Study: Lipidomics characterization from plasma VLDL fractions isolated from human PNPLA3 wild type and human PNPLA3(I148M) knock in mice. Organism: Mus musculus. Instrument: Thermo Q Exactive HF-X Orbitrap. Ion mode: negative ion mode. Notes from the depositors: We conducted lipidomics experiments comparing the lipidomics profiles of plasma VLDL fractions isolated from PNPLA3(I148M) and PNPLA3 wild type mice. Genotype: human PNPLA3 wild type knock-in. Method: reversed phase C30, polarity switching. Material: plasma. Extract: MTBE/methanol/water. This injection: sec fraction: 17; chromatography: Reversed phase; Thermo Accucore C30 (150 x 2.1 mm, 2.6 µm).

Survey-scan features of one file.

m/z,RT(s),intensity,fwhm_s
344.1193,1522,1.7e5,9
427.2067,1522,1.6e5,4
443.2019,1522,1.6e5,4
318.1423,1522,1.5e5,9
339.1794,1522,1.5e5,4
325.1638,1522,1.5e5,6
258.1212,1522,1.4e5,11
514.8938,1522,1.4e5,9
363.0044,1522,1.4e5,5
387.1642,1522,1.3e5,9
273.0849,1522,1.2e5,10
435.8951,1522,1.2e5,6
383.1690,1522,1.2e5,5
255.1101,1522,1.1e5,7
566.9039,1522,1.1e5,6
370.1851,1522,1.1e5,4
402.8858,1522,1.0e5,5
327.1793,1522,1.0e5,5
311.1482,1522,9.9e4,5
507.8768,1522,9.5e4,6
437.1911,1522,9.0e4,5
412.8530,1522,8.1e4,6
315.1796,1522,8.1e4,7
404.9295,1522,8.0e4,12
246.9777,1522,7.8e4,17
345.1036,1522,7.6e4,11
297.1687,1522,7.2e4,4
430.9289,1523,2.3e5,6
332.9227,1523,2.3e5,6
429.1729,1523,2.0e5,8
367.9072,1523,2.0e5,8
296.1355,1523,1.9e5,5
369.1534,1523,1.9e5,8
341.1583,1523,1.9e5,8
295.0162,1523,1.9e5,7
386.1802,1523,1.5e5,5
484.1782,1523,1.5e5,6
259.1051,1523,1.4e5,10
441.1359,1523,1.4e5,6
441.1724,1523,1.4e5,7
321.1323,1523,1.4e5,6
317.9659,1523,1.3e5,13
328.9044,1523,1.3e5,3
349.8756,1523,1.2e5,7
373.1479,1523,1.2e5,7
401.1798,1523,1.2e5,8
400.1960,1523,1.1e5,5
439.2068,1523,1.1e5,5
270.1211,1523,1.0e5,3
301.1526,1523,9.6e4,6
361.1850,1523,9.4e4,9
536.8852,1523,9.2e4,4
425.1914,1523,9.1e4,6
384.1645,1523,8.6e4,7
411.2121,1523,8.5e4,5
416.1906,1523,8.4e4,4
247.9831,1523,7.5e4,9
368.1692,1523,5.9e4,3
327.1429,1524,1.8e5,8
439.1567,1524,1.6e5,6
441.2223,1524,1.4e5,4
379.1508,1524,1.4e5,11
487.2278,1524,1.2e5,6
276.9738,1524,1.2e5,4
250.9809,1524,1.1e5,23
498.9167,1524,1.0e5,7
202.9180,1524,1.0e5,12
227.9005,1524,8.5e4,5
285.9092,1524,8.0e4,22
353.1585,1524,7.8e4,6
260.9164,1524,1.2e5,9
304.9147,1524,9.0e4,5
261.9144,1524,8.8e4,4
356.9245,1525,6.8e4,5
303.8871,1526,1.2e5,14
272.9596,1526,1.1e5,10
229.9374,1526,9.7e4,18
235.9192,1526,8.4e4,17
249.0022,1527,1.5e5,18
301.8892,1527,1.0e5,13
245.9893,1527,5.9e4,16
228.9056,1530,9.7e4,12
259.9363,1531,1.5e5,15
248.9450,1531,1.4e5,11
225.8973,1533,2.0e5,4
247.9825,1533,6.9e4,5
224.9405,1534,1.0e5,24
288.1403,1534,7.7e4,21
233.1257,1536,1.0e5,40
288.9368,1537,1.7e5,13
219.0985,1537,6.0e4,23
204.9567,1538,1.2e5,48
257.9089,1538,5.7e4,18
229.9374,1541,1.9e5,4
365.8846,1541,1.8e5,6
221.8787,1541,1.8e5,4
218.8780,1541,1.7e5,4
209.9265,1541,1.5e5,6
213.9186,1541,7.8e4,18
239.9030,1541,5.6e4,16
508.8767,1544,6.7e4,37
434.8725,1545,7.5e4,27
476.8609,1546,5.3e4,13
660.7105,1547,2.1e5,5
215.8684,1547,2.0e5,4
217.8654,1547,1.6e5,6
227.8941,1547,1.1e5,4
226.9178,1547,7.0e4,22
203.0600,1548,1.3e5,29
249.0024,1548,1.2e5,43
248.9494,1550,1.0e5,13
248.8969,1551,1.9e5,17
272.8991,1551,6.3e4,54
440.8896,1553,1.2e5,27
570.8476,1553,7.4e4,18
372.9020,1554,1.6e5,33
502.8603,1554,7.0e4,18
248.9449,1557,1.0e5,47
229.1444,1559,6.5e4,25
560.8769,1560,2.2e5,4
248.9408,1560,1.7e5,20
273.0342,1560,1.5e5,5
219.8784,1560,1.5e5,4
285.9092,1560,1.3e5,5
275.8795,1560,1.1e5,4
433.8723,1560,7.3e4,4
221.8789,1560,5.9e4,12
215.1286,1563,6.1e4,43
249.0071,1567,1.0e5,45
248.9493,1574,8.4e4,8
232.9316,1579,1.3e5,10
209.9266,1579,8.7e4,6
236.9299,1580,1.3e5,5
348.8595,1580,5.4e4,12
224.9396,1581,6.8e4,23
265.1480,1586,5.4e4,24
224.9422,1589,6.1e4,21
250.9812,1590,1.7e5,5
285.9091,1590,1.5e5,5
299.9193,1590,1.4e5,5
246.8528,1590,1.0e5,6
273.0342,1590,7.2e4,9
249.0424,1594,2.0e5,10
249.0024,1596,8.7e4,13
248.9404,1597,9.6e4,12
248.9496,1598,7.9e4,14
303.9142,1599,1.6e5,4
219.8785,1599,1.2e5,8
216.8794,1599,1.1e5,7
209.9266,1599,9.6e4,4
229.9374,1599,6.0e4,6
239.9031,1599,5.6e4,15
224.9437,1602,5.9e4,16
248.9045,1611,1.9e5,30
248.9048,1620,1.8e5,6
248.9451,1623,9.3e4,5
224.9445,1623,5.7e4,14
249.0427,1624,2.3e5,24
316.9484,1631,6.8e4,24
224.9400,1633,7.0e4,42
222.8783,1633,6.7e4,6
202.9180,1637,1.3e5,66
209.9265,1638,9.3e4,12
237.9306,1638,5.6e4,14
249.0492,1642,2.2e5,14
446.9064,1642,5.5e4,35
248.8500,1642,1.2e5,9
246.8527,1642,1.2e5,9
324.8693,1642,9.0e4,21
256.8814,1642,6.5e4,18
258.8782,1642,5.9e4,33
224.9436,1649,8.3e4,31
236.9298,1650,1.6e5,4
326.8659,1650,6.9e4,28
250.8475,1661,5.7e4,8
348.8573,1668,5.4e4,30
356.9142,1669,5.7e4,14
224.9438,1669,7.5e4,8
248.7303,1675,6.7e4,31
248.9495,1679,9.8e4,8
224.9406,1683,9.4e4,34
249.0021,1687,1.3e5,38
249.9637,1688,5.6e4,32
235.9192,1690,5.6e4,80
356.8882,1693,5.6e4,47
245.9891,1694,6.6e4,15
225.8972,1695,8.5e4,9
229.0375,1697,5.4e4,6
248.7304,1704,7.4e4,5
250.9809,1711,6.0e4,41
236.9298,1718,1.3e5,11
224.9401,1718,8.3e4,6
248.8503,1718,7.1e4,14
325.1846,1719,7.2e4,53
249.9635,1725,5.5e4,7
248.9495,1727,1.1e5,5
239.0672,1727,5.7e4,23
303.9138,1729,6.1e4,7
